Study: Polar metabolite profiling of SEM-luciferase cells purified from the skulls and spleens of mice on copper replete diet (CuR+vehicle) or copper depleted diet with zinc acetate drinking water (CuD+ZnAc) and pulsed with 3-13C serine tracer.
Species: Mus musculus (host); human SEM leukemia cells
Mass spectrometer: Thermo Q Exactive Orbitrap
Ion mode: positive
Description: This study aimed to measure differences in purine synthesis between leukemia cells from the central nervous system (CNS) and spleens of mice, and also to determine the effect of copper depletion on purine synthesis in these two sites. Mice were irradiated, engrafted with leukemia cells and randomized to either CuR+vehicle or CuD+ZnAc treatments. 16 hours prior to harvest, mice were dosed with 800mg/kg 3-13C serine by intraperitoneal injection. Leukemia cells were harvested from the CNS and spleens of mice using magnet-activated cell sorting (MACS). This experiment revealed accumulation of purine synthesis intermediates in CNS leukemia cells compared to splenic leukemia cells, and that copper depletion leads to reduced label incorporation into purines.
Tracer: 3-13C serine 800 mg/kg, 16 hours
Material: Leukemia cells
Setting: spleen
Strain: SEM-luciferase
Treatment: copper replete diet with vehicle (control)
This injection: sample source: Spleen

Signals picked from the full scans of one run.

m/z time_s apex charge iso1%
118.089 282 3.1e6 - -
245.059 283 1.4e6 - -
118.086 285 5.3e8 1 0
176.139 285 4.8e6 - -
119.089 286 3.1e7 1 3
263.068 286 2.6e6 - -
235.161 286 1.5e6 1 13
102.054 291 2.2e6 - -
138.048 294 3.3e6 - -
450.907 295 2.3e6 1 18
118.082 295 1.8e6 - -
146.059 295 1.6e6 1 10
216.131 295 1.4e6 - -
188.070 296 3.4e7 1 12
205.095 296 2.6e7 1 12
130.158 296 1.1e7 - -
133.031 296 5.6e6 1 8
88.075 296 1.7e6 - -
150.058 299 2.7e7 1 6
156.071 299 1.3e7 - -
138.048 299 3.8e6 - -
199.107 299 1.6e6 - -
102.055 309 1.2e7 - -
185.091 309 2.8e6 - -
101.071 309 1.4e6 - -
222.094 314 1.8e6 1 11
102.055 316 1.6e7 - -
130.159 324 2.7e7 1 8
102.055 325 2.2e7 1 4
120.065 325 2.1e7 1 5
74.096 325 3.2e6 - -
410.051 328 1.4e6 - -
148.096 330 2.7e6 1 6
130.086 336 6.9e6 1 6
233.072 336 1.6e6 - -
124.086 343 2.1e6 - -
124.100 345 2.4e6 - -
102.127 346 4.1e6 - -
178.122 346 2.1e6 1 13
72.081 349 4.6e6 - -
124.100 349 2.6e6 - -
88.112 351 2.0e6 - -
102.127 354 1.1e7 1 6
241.150 355 2.7e6 - -
836.886 355 1.9e6 1 31
165.050 355 1.8e6 1 7
158.153 360 6.6e6 1 9
194.047 361 1.5e6 - -
122.084 362 1.1e7 - -
70.065 362 4.0e6 - -
176.139 362 1.7e6 1 9
120.065 363 6.5e6 - -
70.065 367 3.8e6 - -
136.075 367 1.5e6 - -
116.066 367 1.4e6 - -
537.970 368 2.7e6 1 24
117.073 369 1.2e7 - -
116.070 370 2.1e8 1 0
70.065 370 4.2e6 1 8
378.120 371 1.1e7 1 17
120.065 371 1.0e7 1 5
170.092 373 3.6e7 1 8
145.099 373 2.9e6 - -
321.115 373 2.4e6 - -
124.086 375 8.3e6 1 8
111.091 375 2.9e6 1 9
228.083 375 2.4e6 - -
101.071 375 1.6e6 - -
229.150 375 1.6e6 1 14
230.182 376 2.4e6 - -
90.091 376 2.2e6 - -
182.080 377 8.0e7 1 10
263.068 377 7.3e7 1 11
245.060 377 2.1e7 - -
165.054 377 2.0e7 1 10
136.075 377 1.9e7 1 10
192.108 377 1.8e7 - -
123.044 377 7.9e6 1 7
147.043 377 4.3e6 1 10
119.049 377 4.2e6 1 9
174.084 377 3.4e6 - -
115.039 377 3.2e6 1 8
188.100 377 1.8e6 - -
191.104 377 1.6e6 - -
145.099 378 3.9e6 - -
444.124 379 2.9e6 1 26
721.474 379 1.8e6 1 58
285.048 381 1.1e7 1 11
74.096 381 4.4e6 - -
444.354 381 2.5e6 1 28
246.063 381 2.5e6 - -
380.129 382 1.8e6 1 21
112.086 383 3.5e6 - -
73.076 383 3.2e6 - -
101.071 383 2.2e6 - -
124.086 386 7.9e6 1 7
88.112 390 6.3e6 - -
162.112 392 1.7e8 1 8
146.117 392 3.8e7 1 7
385.110 395 5.8e6 1 20
113.107 401 2.5e6 - -
175.107 401 2.2e6 1 7
88.112 402 8.8e6 1 6
166.053 404 2.4e6 - -
104.070 410 9.0e6 1 5
74.096 410 5.0e6 - -
810.102 413 2.2e6 1 37
112.087 413 2.1e6 - -
173.020 413 1.4e6 - -
247.052 414 2.6e7 1 7
318.992 416 2.8e7 1 12
269.032 416 7.9e6 1 8
322.999 416 5.2e6 1 8
300.983 416 1.6e6 - -
192.050 417 2.7e7 - -
122.081 417 2.9e6 1 5
193.053 421 1.8e6 - -
647.425 422 6.4e6 1 44
292.000 432 6.1e6 - -
73.076 432 1.6e6 - -
112.087 432 1.6e6 - -
130.159 435 7.5e6 1 9
148.096 436 2.0e6 - -
262.121 437 2.3e6 1 12
252.138 439 1.6e6 - -
191.102 440 3.4e6 - -
232.038 440 2.2e6 - -
246.085 442 2.3e6 - -
73.076 443 2.9e6 - -
219.094 444 1.8e6 - -
212.093 445 2.1e7 1 8
338.327 445 8.7e6 - -
174.039 445 5.7e6 1 8
709.039 448 8.8e6 - -
719.024 448 4.0e6 - -
285.037 448 2.4e6 - -
339.329 448 2.1e6 - -
217.079 448 2.0e6 - -
274.084 448 1.6e6 - -
189.086 448 1.5e6 - -
235.088 450 2.1e8 1 9
160.060 450 2.2e6 - -
236.085 450 1.5e6 - -
90.055 451 4.1e6 - -
336.039 451 3.9e6 - -
707.042 451 2.4e6 - -
257.056 452 1.4e7 1 13
340.031 452 5.9e6 - -
298.077 452 5.3e6 1 25
179.040 452 2.7e6 - -
86.060 452 2.1e6 - -
316.085 452 1.7e6 - -
132.065 453 5.7e7 1 5
124.999 453 6.1e6 - -
133.073 453 3.0e6 - -
403.061 453 1.7e6 - -
503.020 453 1.4e6 - -
552.026 453 1.4e6 - -
713.033 454 2.1e7 - -
711.036 454 1.8e7 1 11
715.030 454 1.7e7 1 8
338.036 454 7.7e6 - -
446.028 454 5.6e6 - -
444.031 454 4.8e6 - -
499.027 454 4.0e6 - -
501.024 454 2.7e6 - -
391.034 454 2.5e6 - -
177.043 454 2.3e6 - -
287.034 454 1.6e6 - -
412.095 455 7.1e6 1 17
132.071 455 2.2e6 - -
442.034 455 2.1e6 - -
393.030 455 2.1e6 - -
269.086 455 1.8e6 2 42
411.099 455 1.6e6 - -
514.131 455 1.6e6 - -
721.021 455 1.5e6 - -
133.073 456 4.1e6 - -
497.029 456 3.4e6 - -
310.102 456 1.5e6 - -
132.076 458 3.1e8 1 5
441.137 458 5.4e6 - -
397.624 458 2.6e6 2 48
98.984 458 2.4e6 - -
262.095 459 7.4e6 - -
114.066 459 3.4e6 - -
448.025 459 3.4e6 - -
258.218 459 2.7e6 - -
342.028 459 2.6e6 - -
258.076 459 2.3e6 - -
261.597 459 2.0e6 - -
258.132 459 2.0e6 - -
86.096 459 1.9e6 - -
185.076 459 1.5e6 - -
120.065 460 4.6e7 1 5
104.106 460 2.6e7 - -
102.055 460 9.3e6 - -
110.071 460 5.3e6 - -
714.032 460 2.1e6 - -
132.080 460 1.7e6 - -
